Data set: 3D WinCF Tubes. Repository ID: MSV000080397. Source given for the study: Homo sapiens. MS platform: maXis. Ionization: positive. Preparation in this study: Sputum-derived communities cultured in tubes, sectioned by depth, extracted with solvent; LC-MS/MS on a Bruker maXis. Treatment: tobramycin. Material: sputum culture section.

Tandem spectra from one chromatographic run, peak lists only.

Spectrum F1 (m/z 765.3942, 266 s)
strong (>30%): 302.1490
medium (5-30%): 128.0811 132.1032 199.0673 205.1003 226.1578 234.8824 303.1556 327.0555 350.0062 366.1953 391.3068 436.2585 439.0030 555.2802 578.2595 599.0745 644.1321

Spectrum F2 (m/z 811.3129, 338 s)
strong (>30%): 425.1371 426.1431
medium (5-30%): 135.0070 175.0382 210.0866 247.1422 290.0831 303.0497 319.1945 409.1645 425.1929 427.1476 480.8512 541.1828 556.9118 562.9183 613.3018 680.2581

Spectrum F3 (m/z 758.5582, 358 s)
strong (>30%): 184.0724
medium (5-30%): 120.9854 125.0021 134.9955 161.0009 173.0923 185.0665 186.0820 204.1080 285.1042 442.2036 445.0925 478.3308 534.8661 536.4349 566.8918 587.9415 592.5487

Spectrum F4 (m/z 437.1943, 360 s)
strong (>30%): 437.1931
medium (5-30%): 79.0533 86.0912 99.0468 110.0974 131.0953 135.0047 170.9673 176.9792 185.0719 193.1907 223.2136 238.8534 277.9301 296.2674 303.1101 369.2181 378.7089

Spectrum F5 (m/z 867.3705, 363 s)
strong (>30%): 453.1678 454.1687
medium (5-30%): 437.2007 455.1716
weak (<5%): 258.8624 310.8716 335.0849 354.7602 392.1488 403.4359 430.6797 433.2909 438.2055 551.0121 593.2165 651.1335 722.9813 735.0089

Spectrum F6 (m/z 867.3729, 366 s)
strong (>30%): 453.1681 454.1721
medium (5-30%): 455.1719
weak (<5%): 341.0026 437.1956 454.2574 456.1604

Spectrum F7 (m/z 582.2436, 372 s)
strong (>30%): 437.1931 438.1950
medium (5-30%): 113.0665 134.9978 141.0933 176.0839 177.0163 225.0618 292.9102 302.8871 309.9926 321.2470 389.8259 397.2829 437.3014 439.2281 466.1965 473.7724

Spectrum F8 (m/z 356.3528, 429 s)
strong (>30%): 356.3505
medium (5-30%): 83.0856 158.9269 184.0729 185.0829 193.0390 194.9827 201.1682 226.2175 227.0824 242.2976 244.9287 268.0123 282.2919 328.1820 336.3308 338.3420 339.3524

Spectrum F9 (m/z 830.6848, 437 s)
strong (>30%): 184.0740
medium (5-30%): 86.0912 124.9973 134.9978 182.9552 184.1090 227.1722 274.0961 283.0238 442.3584 511.9875 541.0582 630.6053 653.0831 666.4809 685.1227 687.6171 697.0604

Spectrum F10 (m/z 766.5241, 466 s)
strong (>30%): 184.0732 185.0766 507.4028 508.4152 607.4865
medium (5-30%): 121.1003 124.9977 161.1328 168.1616 285.2050 371.3222 510.4147 577.5118 589.4800 627.5351 628.5348 723.4738 766.5186

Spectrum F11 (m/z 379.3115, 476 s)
strong (>30%): 379.3122
medium (5-30%): 104.1094 114.0602 145.0834 163.1573 169.0781 171.0820 179.0402 182.0841 184.0756 195.0938 196.0965 210.1042 222.0987 279.1646 280.1486 349.8803 377.2062

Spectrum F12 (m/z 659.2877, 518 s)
strong (>30%): 659.2858
medium (5-30%): 104.1013 186.0714 232.0732 242.1276 318.3326 364.0575 374.2082 391.1777 396.4241 526.1810 551.3240 582.2515 583.2475 591.1808 638.3015 639.3013 644.4364

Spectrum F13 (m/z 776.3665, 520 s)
strong (>30%): 184.0730
medium (5-30%): 140.0672 185.0772 186.0742 264.2691
weak (<5%): 93.0684 101.0713 121.8333 123.1159 131.0296 137.0661 184.0245 265.2682 443.1998 597.4836 599.5014 773.5854 774.6534

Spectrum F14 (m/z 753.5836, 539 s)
strong (>30%): 146.9799 184.0741 551.5052 573.4828 574.4856 697.4777
medium (5-30%): 86.0939 109.1034 134.1724 203.1722 441.2464 552.5045 570.5237 571.5472 634.7687 694.5200 749.4967 753.5927

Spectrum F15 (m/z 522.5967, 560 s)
strong (>30%): 522.5970
medium (5-30%): 148.0819 156.0803 165.0491 167.0548 184.0700 266.2479 268.2986 283.1674 322.8094 381.3402 393.2676 423.3681 425.4074 457.4054 477.3530 483.3871 520.5764

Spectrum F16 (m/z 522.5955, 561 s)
strong (>30%): 522.5949
medium (5-30%): 135.9717 152.1073 155.0066 162.0517 247.1700 256.2525 258.9005 258.9293 264.2662 271.3283 282.1043 282.2680 322.3521 409.3662 434.2633 483.3115 520.5792

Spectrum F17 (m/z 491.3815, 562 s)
strong (>30%): 159.0845 184.0740 185.1555 185.9272 210.2391 217.0231 256.2621 267.1826 267.8686 336.2646 353.2563 358.9052 364.8116 391.3261 405.2261 449.3387 489.3800 491.3862

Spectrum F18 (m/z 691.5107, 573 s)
strong (>30%): 184.0724 691.5114
medium (5-30%): 82.0614 149.0948 155.1034 185.0801 191.1269 204.0815 207.1352 221.1101 230.1419 351.2161 353.2290 409.2499 447.3853 551.5000 584.4139 688.4969

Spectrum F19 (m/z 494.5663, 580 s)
strong (>30%): 494.5659
weak (<5%): 97.0627 105.0668 121.0379 139.0863 214.1252 237.0780 239.0993 241.9077 242.2844 244.2880 270.3080 271.3145 306.3182 376.8275 447.4399 475.3877 492.4321

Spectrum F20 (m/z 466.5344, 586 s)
strong (>30%): 466.5374
medium (5-30%): 95.0870 107.0835 109.1006 161.1020 177.0931 183.0952 240.2844 242.2822 258.1723 279.9655 379.3092 386.6537 394.3607 420.7508 442.8772 464.4218 464.5067

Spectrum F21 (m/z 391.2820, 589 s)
strong (>30%): 149.0221
medium (5-30%): 86.0949 105.0342 111.0506 123.8512 129.9281 150.0235 151.1187 167.0343 184.0808 224.1472 264.2708 273.1194 276.2327 319.0739 348.1679 350.1960 389.3824

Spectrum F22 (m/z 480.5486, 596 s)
strong (>30%): 480.5524
medium (5-30%): 95.0830 184.0700 200.1992 226.1246 253.1913 254.1252 254.2805 258.2742 280.2747 333.3043 340.3212 367.2727 375.2893 382.3306 410.1795 441.3372 477.4355

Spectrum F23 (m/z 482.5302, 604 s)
strong (>30%): 254.2814 480.5486 482.5299
medium (5-30%): 85.0980 148.8934 226.2592 252.2022 255.3022 282.3154 286.3137 339.1800 361.1877 374.3387 375.2007 377.8197 391.3095 451.5066 470.3087

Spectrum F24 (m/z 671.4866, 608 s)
strong (>30%): 671.4819
medium (5-30%): 111.0780 141.0864 175.1069 190.1089 206.1268 255.1629 264.2698 265.2729 268.0645 282.2821 333.1996 337.2679 338.2659 342.3068 391.2406 668.7877 669.4668

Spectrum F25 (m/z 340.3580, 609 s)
strong (>30%): 340.3561
medium (5-30%): 88.0736 163.1116 184.0729 202.0799 214.1429 238.0894 239.1180 271.3224 292.1150 295.1534 297.1494 338.3353
weak (<5%): 81.0131 171.0559 243.0843 254.2808 273.0704

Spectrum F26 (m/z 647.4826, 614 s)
strong (>30%): 184.0725 264.2704 645.4631 647.4910
medium (5-30%): 145.1050 149.0805 150.1065 151.1458 162.0573 246.1749 252.2658 260.1982 262.2545 314.2883 443.3336 628.6037 644.5292 645.5893

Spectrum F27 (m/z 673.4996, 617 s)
strong (>30%): 670.4660 671.4846 673.5016
medium (5-30%): 97.0648 99.0747 158.0487 184.0712 228.1323 242.2793 335.2202 359.2303 365.2002 391.2526 460.2716 499.2940 637.4712 653.4955 670.5443

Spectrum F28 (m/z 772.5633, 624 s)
strong (>30%): 184.0728
medium (5-30%): 146.9799 195.0033 341.3015 563.4662 627.5320 629.5396 630.5485 756.5620
weak (<5%): 176.0815 184.1063 185.0719 342.3546 496.4022 633.6058 768.5404 769.5817 769.7120

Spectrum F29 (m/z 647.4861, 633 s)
strong (>30%): 647.4864
medium (5-30%): 133.1038 150.0724 177.1276 252.2753 259.2499 264.2665 291.2022 335.2191 340.2908 368.2645 421.9752 534.3935 539.2939 622.9100 628.5089 644.6124 645.4590

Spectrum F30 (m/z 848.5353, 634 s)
strong (>30%): 721.4739 780.5516 780.6022 781.5559 782.5757
medium (5-30%): 101.0732 137.1172 164.9906 184.0713 283.0221 320.1689 394.2820 597.5197 723.4974 783.5692 785.6439 788.5206 844.0632

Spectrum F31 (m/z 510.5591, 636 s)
strong (>30%): 508.5516 508.5787 510.5582
medium (5-30%): 161.9509 224.2367 244.2914 254.2877 256.2607 258.2790 260.7114 270.7497 280.1652 403.3805 429.7279 432.2990 468.3198 470.3783 492.5489

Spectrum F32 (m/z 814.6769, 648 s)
strong (>30%): 184.0717
medium (5-30%): 86.1171 136.0832 146.9804 179.0374 185.0835 264.2649 277.0098 282.2807 315.1130 325.3145 382.2920 616.6107 617.6032 635.6014 752.5137 811.5964 812.6127

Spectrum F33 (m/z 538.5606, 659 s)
strong (>30%): 282.2781 536.6097
medium (5-30%): 99.1121 125.0887 133.0784 190.0237 206.1607 268.2725 281.2959 282.3151 283.2841 285.2888 299.3097 380.3313 467.4291 472.7561 483.5313 492.5573

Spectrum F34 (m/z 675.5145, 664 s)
strong (>30%): 675.5222
medium (5-30%): 92.9819 109.0984 123.1112 165.1640 216.9150 280.2979 335.2148 439.3072 481.3700 482.2514 525.2735 537.5357 586.5299 617.5187 672.6418 673.2355 673.5089

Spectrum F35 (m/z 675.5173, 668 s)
strong (>30%): 675.5170
medium (5-30%): 95.0851 108.0773 109.1056 121.0993 133.0808 144.0747 169.1245 184.0718 221.2255 226.1129 239.1487 341.2961 546.3843 565.4191 616.5671 673.5084 673.7264

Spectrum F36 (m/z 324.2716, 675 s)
strong (>30%): 99.0147 324.2719
medium (5-30%): 94.0623 101.0670 108.0813 112.0192 114.0302 126.0465 180.1161 183.0949 199.1346 210.1067 224.1143 251.1016 252.1800 267.1080 283.1632 322.1638

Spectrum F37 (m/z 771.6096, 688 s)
strong (>30%): 184.0757 771.6109
medium (5-30%): 96.9198 138.0661 195.0031 206.8950 227.1332 231.0807 289.2138 358.9886 515.3735 599.5026 626.5178 627.5259 628.5374 629.5388 642.5059 769.6714

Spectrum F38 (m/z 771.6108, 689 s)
strong (>30%): 184.0721 771.6111
medium (5-30%): 135.1042 139.1498 146.9813 180.1084 195.1037 196.1003 341.2975 468.3758 489.3593 516.4913 627.5292 628.5331 629.5391 630.5355 768.5453 769.5862

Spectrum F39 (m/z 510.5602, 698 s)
strong (>30%): 254.2845 258.2838 508.5839 510.5608
medium (5-30%): 85.0981 162.0468 184.9748 227.1783 237.2374 257.2724 268.2988 282.3187 283.1811 283.2566 284.2905 286.3049 469.3779 491.5243

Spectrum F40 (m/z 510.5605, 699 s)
strong (>30%): 256.2589 508.5785 510.5594
medium (5-30%): 133.0829 162.0493 228.2398 254.2858 258.2791 268.2970 282.3179 286.3086 350.3743 361.8602 464.5067 469.3781 492.5647 493.5515 507.4766

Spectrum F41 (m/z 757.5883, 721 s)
strong (>30%): 184.0722
medium (5-30%): 104.1050 115.0726 132.1076 168.0013 179.0051 185.0726 287.1952 326.9040 455.3789 456.3636 479.3590 597.4837 650.4427 677.6102 753.7942 755.5252 757.5930

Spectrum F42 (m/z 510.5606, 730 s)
strong (>30%): 508.5813 510.5600
medium (5-30%): 110.0601 158.9773 176.0635 195.9726 205.9130 252.2692 254.2862 256.2978 259.2566 261.1066 282.3168 284.3260 381.3256 492.5536 493.5518 507.5677

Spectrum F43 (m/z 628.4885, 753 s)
strong (>30%): 560.5014 561.5110
medium (5-30%): 145.8917 158.9648 188.0373 226.9547 228.1475 285.0110 286.0422 313.2745 329.2350 349.2862 410.2895 510.4921 544.5469 561.5767 605.9269 625.3990

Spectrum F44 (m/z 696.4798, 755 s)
strong (>30%): 560.5011 561.5076
medium (5-30%): 101.0234 117.0885 147.0127 226.9482 249.2161 401.2005 427.3010 446.2858 497.2581 516.1490 560.5839 560.9035 562.5102 563.4958 633.4861 694.6229

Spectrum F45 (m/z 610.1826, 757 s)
strong (>30%): 149.0441 221.0828 239.0938 281.0516 299.0631 355.0704 357.0642
medium (5-30%): 147.0647 167.0547 241.0905 285.0097 286.0056 300.0620 308.3255 344.9744 356.0709 415.0415 607.5826

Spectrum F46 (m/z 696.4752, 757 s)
strong (>30%): 560.5010 561.5055
medium (5-30%): 111.0380 115.0730 133.0715 133.0922 175.1435 331.1848 341.8983 384.3195 427.8587 435.2131 441.3179 540.7946 577.5001 597.4898 693.4835 694.6191

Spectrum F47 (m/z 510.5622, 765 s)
strong (>30%): 254.2836 508.5821 510.5634
medium (5-30%): 109.1031 130.1530 151.0094 184.8916 198.2361 221.9986 228.2259 253.2620 259.1386 282.3120 286.3127 348.3251 351.0238 465.5263 507.4657

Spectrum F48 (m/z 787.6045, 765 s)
strong (>30%): 184.0730
medium (5-30%): 111.1160 125.0004 183.8713 186.0741 211.1070 360.8946 446.3366 533.4211 540.3805 560.5039 600.5090 627.5325 724.5032 783.5685 784.5863 785.5825 785.6282

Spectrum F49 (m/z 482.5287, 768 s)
strong (>30%): 480.5514 482.5309
medium (5-30%): 84.0797 176.0760 181.1795 226.2492 231.2409 254.2846 255.2705 256.2669 256.2974 258.2854 258.9839 298.3067 443.9944 464.5103 479.5401 479.7969

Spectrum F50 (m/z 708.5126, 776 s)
strong (>30%): 184.0715 495.2636 551.3294 607.3964 663.4488
medium (5-30%): 135.0143 164.0068 166.1035 175.1545 186.0717 200.9516 299.0360 439.2070 552.3359 608.3921 664.4512 666.4467 706.4301

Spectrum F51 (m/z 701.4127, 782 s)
strong (>30%): 184.0730
medium (5-30%): 125.1315 146.9839 162.0475 162.0779 174.1538 185.0727 186.0882 242.9022 289.8136 308.8133 314.9695 328.1507 329.9247 343.1395 447.2946 658.7722 699.6122
